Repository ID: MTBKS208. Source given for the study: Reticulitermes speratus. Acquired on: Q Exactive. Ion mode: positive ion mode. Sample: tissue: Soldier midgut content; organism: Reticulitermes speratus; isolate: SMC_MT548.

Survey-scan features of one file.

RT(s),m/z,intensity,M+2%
154,523.8653,1.2e5,-
154,420.9891,1.2e5,-
154,565.9117,1.1e5,-
154,445.1204,8.9e4,-
154,241.2038,7.8e4,-
154,303.1136,7.6e4,-
154,276.2169,5.3e4,-
154,509.8125,5.1e4,-
155,285.2063,9.5e4,-
155,318.2275,6.7e4,-
155,350.0602,6.5e4,-
155,330.9659,5.9e4,-
155,357.9271,5.4e4,-
155,249.1848,3.7e4,-
157,304.3073,1.0e5,-
157,550.2178,3.5e4,-
157,320.9442,2.7e4,-
157,272.1858,2.4e4,-
157,356.2791,2.3e4,-
160,237.1849,9.2e4,-
160,328.8920,3.2e4,-
160,304.2818,2.8e4,-
162,332.9592,8.0e4,-
162,379.2489,6.0e4,-
162,546.8810,3.1e4,-
162,303.2372,3.0e4,-
165,223.9884,8.6e4,-
165,305.2157,6.6e4,-
165,495.8338,3.5e4,-
165,330.0727,3.5e4,-
165,518.8495,2.9e4,-
165,269.2112,2.6e4,-
165,293.9252,2.3e4,-
166,499.8275,1.1e5,-
166,504.8336,5.8e4,51
166,331.9156,5.6e4,-
166,343.9241,3.4e4,-
166,307.9405,3.1e4,-
166,336.9311,3.1e4,-
166,288.9467,3.1e4,-
166,1475.8178,2.9e4,-
166,676.2984,2.8e4,-
166,497.8330,2.7e4,-
166,531.8438,2.5e4,-
166,313.9408,2.4e4,-
166,608.0893,2.4e4,-
169,490.3178,6.6e4,-
169,354.9318,6.4e4,-
169,272.1966,6.0e4,-
169,316.9411,4.6e4,-
169,653.4150,2.9e4,-
169,524.8654,2.4e4,-
170,242.0348,1.2e5,-
170,345.9314,5.3e4,-
170,293.9614,4.7e4,-
170,353.9463,3.2e4,-
170,555.3537,3.0e4,-
170,226.0120,2.9e4,-
170,373.9268,2.8e4,-
170,273.1849,2.5e4,-
170,432.2805,2.4e4,-
172,224.9563,7.2e4,-
172,367.8770,2.7e4,-
172,387.9786,2.4e4,-
174,304.1929,4.5e4,-
174,341.9241,2.3e4,-
177,328.9147,6.6e4,-
177,339.9040,6.5e4,-
177,613.1828,6.4e4,-
177,366.8651,2.6e4,-
179,334.9596,4.7e4,-
181,315.0845,5.3e4,-
181,297.2426,4.1e4,-
181,565.3629,2.9e4,-
181,388.2542,2.4e4,-
183,381.3112,5.8e4,-
183,687.2016,2.6e4,-
183,341.8835,2.4e4,-
185,222.9610,2.3e4,-
188,287.2382,3.4e4,-
188,279.9820,3.2e4,-
188,303.2176,3.1e4,-
189,433.8419,2.3e4,-
191,246.1523,4.5e4,-
191,404.8884,3.0e4,-
191,474.1356,2.3e4,-
193,332.9592,1.1e5,-
193,330.9156,8.0e4,-
193,317.9851,6.0e4,-
193,355.8764,5.9e4,-
193,271.9164,5.2e4,-
193,375.8623,4.7e4,-
193,331.9737,4.2e4,-
193,362.8782,3.6e4,-
193,358.9956,2.9e4,-
193,433.8782,2.6e4,-
193,298.8774,2.5e4,-
195,249.2060,5.7e4,-
195,254.2115,3.9e4,-
195,406.8168,2.4e4,-
